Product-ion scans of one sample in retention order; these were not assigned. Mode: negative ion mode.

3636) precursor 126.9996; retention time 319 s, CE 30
{"peak_list": [[70.1799, 100], [79.8010, 91], [112.8035, 97]]}

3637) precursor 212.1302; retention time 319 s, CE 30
{"peak_list": [[92.0490, 30], [134.0266, 5], [136.0421, 25], [140.9998, 34], [146.0959, 46], [148.1116, 100], [156.0110, 20]]}

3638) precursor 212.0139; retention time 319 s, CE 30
{"peak_list": [[92.0489, 33], [134.0268, 6], [136.0420, 22], [140.9999, 34], [146.0958, 42], [148.1116, 100], [156.0110, 22], [212.0120, 8]]}

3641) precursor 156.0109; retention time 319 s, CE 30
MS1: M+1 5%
{"peak_list": [[78.9719, 3], [79.9796, 4], [92.0490, 47], [156.0109, 100]]}

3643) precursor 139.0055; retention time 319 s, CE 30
{"peak_list": [[73.3042, 4], [77.4005, 4], [96.9585, 100], [139.0055, 30]]}

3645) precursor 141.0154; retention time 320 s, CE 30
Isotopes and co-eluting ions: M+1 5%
{"peak_list": [[73.9969, 96], [125.7444, 100]]}

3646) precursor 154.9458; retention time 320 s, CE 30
{"peak_list": [[72.9914, 4], [154.9458, 100]]}

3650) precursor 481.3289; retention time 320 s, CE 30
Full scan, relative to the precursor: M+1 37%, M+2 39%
{"peak_list": [[91.3879, 76], [101.2659, 75], [203.1201, 100], [297.8899, 81], [463.0059, 78]]}

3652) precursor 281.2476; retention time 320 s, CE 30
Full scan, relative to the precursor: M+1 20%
{"peak_list": [[281.2476, 100]]}

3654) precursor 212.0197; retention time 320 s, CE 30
{"peak_list": [[92.0490, 26], [93.0333, 5], [134.0269, 5], [136.0420, 22], [141.0000, 34], [146.0960, 45], [148.1116, 100], [156.0109, 24]]}

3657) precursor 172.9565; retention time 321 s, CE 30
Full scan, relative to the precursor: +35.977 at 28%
{"peak_list": [[154.9458, 100], [172.9564, 21]]}

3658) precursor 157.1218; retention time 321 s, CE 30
{"peak_list": [[75.0072, 4], [93.0522, 11], [96.9743, 4], [98.9374, 16], [113.0959, 3], [113.9247, 69], [157.1218, 100]]}

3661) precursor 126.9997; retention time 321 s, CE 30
{"peak_list": [[82.9727, 100], [96.2587, 95], [125.3883, 87]]}

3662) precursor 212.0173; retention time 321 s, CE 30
{"peak_list": [[92.0490, 33], [134.0263, 5], [136.0421, 26], [140.9998, 36], [146.0959, 50], [148.1116, 100], [156.0109, 21]]}

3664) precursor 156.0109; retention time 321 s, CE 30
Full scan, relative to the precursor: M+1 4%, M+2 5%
{"peak_list": [[78.9718, 2], [79.9793, 2], [92.0490, 48], [156.0109, 100]]}

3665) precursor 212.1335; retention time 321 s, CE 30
{"peak_list": [[92.0490, 35], [134.0266, 6], [136.0420, 27], [140.9999, 33], [146.0959, 49], [148.1116, 100], [156.0108, 21], [212.1370, 7]]}

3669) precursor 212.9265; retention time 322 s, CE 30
{"peak_list": [[92.0491, 14], [93.0522, 21], [136.0422, 16], [137.0458, 9], [140.9997, 12], [142.0033, 22], [147.0994, 43], [148.1115, 9], [149.1151, 100], [156.0111, 7], [157.0141, 15]]}

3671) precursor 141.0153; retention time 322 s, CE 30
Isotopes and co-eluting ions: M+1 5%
{"peak_list": [[82.3418, 87], [83.9861, 100], [97.1324, 100], [97.3302, 97], [100.8012, 79], [103.0608, 85], [106.5088, 84], [117.1793, 82]]}

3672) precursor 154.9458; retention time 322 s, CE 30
{"peak_list": [[72.9914, 2], [73.0196, 1], [128.1566, 1], [154.9458, 100]]}

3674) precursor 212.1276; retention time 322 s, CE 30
{"peak_list": [[92.0490, 29], [134.0266, 6], [136.0423, 22], [140.9998, 33], [146.0960, 46], [148.1116, 100], [156.0109, 20]]}

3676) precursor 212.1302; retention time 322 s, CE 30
{"peak_list": [[92.0489, 33], [134.0264, 5], [136.0421, 22], [141.0000, 35], [146.0959, 49], [148.1116, 100], [156.0110, 23]]}

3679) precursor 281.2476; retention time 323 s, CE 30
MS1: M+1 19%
{"peak_list": [[70.3101, 1], [281.2475, 100]]}

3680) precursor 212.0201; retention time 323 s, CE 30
{"peak_list": [[92.0490, 34], [134.0268, 6], [136.0421, 25], [140.9998, 35], [146.0959, 54], [148.1116, 100], [156.0110, 23], [197.1597, 8]]}

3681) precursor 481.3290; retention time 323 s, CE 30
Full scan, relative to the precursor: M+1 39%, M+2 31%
{"peak_list": [[108.1854, 66], [109.9188, 67], [201.6120, 100], [279.2021, 70]]}

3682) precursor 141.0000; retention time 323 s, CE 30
{"peak_list": [[119.1733, 100]]}

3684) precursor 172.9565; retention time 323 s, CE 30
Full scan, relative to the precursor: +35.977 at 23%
{"peak_list": [[154.9458, 100], [172.9564, 20]]}

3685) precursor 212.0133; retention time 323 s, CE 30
{"peak_list": [[92.0489, 29], [134.0262, 6], [136.0423, 21], [140.9998, 36], [146.0959, 50], [148.1116, 100], [156.0109, 25]]}

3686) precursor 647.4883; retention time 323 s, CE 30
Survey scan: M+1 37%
{"peak_list": [[88.3422, 68], [91.5976, 71], [202.3811, 100], [210.2973, 79], [210.6942, 81], [280.0205, 86], [354.7956, 65], [592.2233, 85]]}

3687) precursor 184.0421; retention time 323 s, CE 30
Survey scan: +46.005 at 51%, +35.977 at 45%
{"peak_list": [[76.9684, 8], [94.9790, 2], [144.0699, 1], [166.0318, 12], [182.0264, 2], [184.0419, 100]]}

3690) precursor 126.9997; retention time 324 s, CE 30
{"peak_list": [[98.3678, 100]]}

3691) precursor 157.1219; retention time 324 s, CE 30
{"peak_list": [[75.0070, 5], [93.0522, 5], [98.9374, 14], [113.0957, 5], [113.9246, 70], [114.9318, 3], [157.1219, 100]]}

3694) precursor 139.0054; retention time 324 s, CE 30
{"peak_list": [[93.8762, 2], [96.9585, 100], [100.4104, 2], [139.0054, 23]]}

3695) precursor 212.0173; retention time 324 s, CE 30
{"peak_list": [[92.0489, 31], [134.0266, 6], [136.0422, 24], [141.0000, 35], [146.0959, 50], [148.1116, 100], [156.0107, 21]]}

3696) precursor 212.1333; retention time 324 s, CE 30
{"peak_list": [[92.0490, 28], [134.0266, 6], [136.0424, 22], [140.9998, 32], [146.0959, 43], [148.1115, 100], [156.0109, 19], [212.1343, 7]]}

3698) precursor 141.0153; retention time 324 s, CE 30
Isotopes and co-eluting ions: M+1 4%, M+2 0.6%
{"peak_list": [[139.9117, 100]]}

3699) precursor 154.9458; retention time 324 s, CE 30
{"peak_list": [[71.2001, 1], [72.9914, 2], [154.9458, 100]]}

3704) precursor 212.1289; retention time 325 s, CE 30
{"peak_list": [[92.0489, 29], [134.0264, 5], [136.0421, 24], [141.0000, 32], [146.0960, 46], [148.1116, 100], [156.0110, 24]]}

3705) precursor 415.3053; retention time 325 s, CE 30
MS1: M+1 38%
{"peak_list": [[82.1113, 19], [85.0555, 18], [123.9688, 15], [314.8722, 100], [330.7794, 17], [332.8823, 23], [378.8640, 28]]}

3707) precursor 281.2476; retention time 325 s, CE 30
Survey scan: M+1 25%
{"peak_list": [[70.3101, 1], [281.2476, 100]]}

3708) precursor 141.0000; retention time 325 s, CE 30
{"peak_list": [[80.8059, 89], [84.1519, 92], [102.9837, 100], [132.1612, 79]]}

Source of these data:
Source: Homo sapiens
Instrument: Thermo Q Exactive Plus Orbitrap
Study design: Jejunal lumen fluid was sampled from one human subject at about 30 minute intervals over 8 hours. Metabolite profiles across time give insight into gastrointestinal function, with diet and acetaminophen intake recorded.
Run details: time: time point 8; method: CSH, negative mode; material: jejunum lumen supernatant; factor: Time point 8
Dataset: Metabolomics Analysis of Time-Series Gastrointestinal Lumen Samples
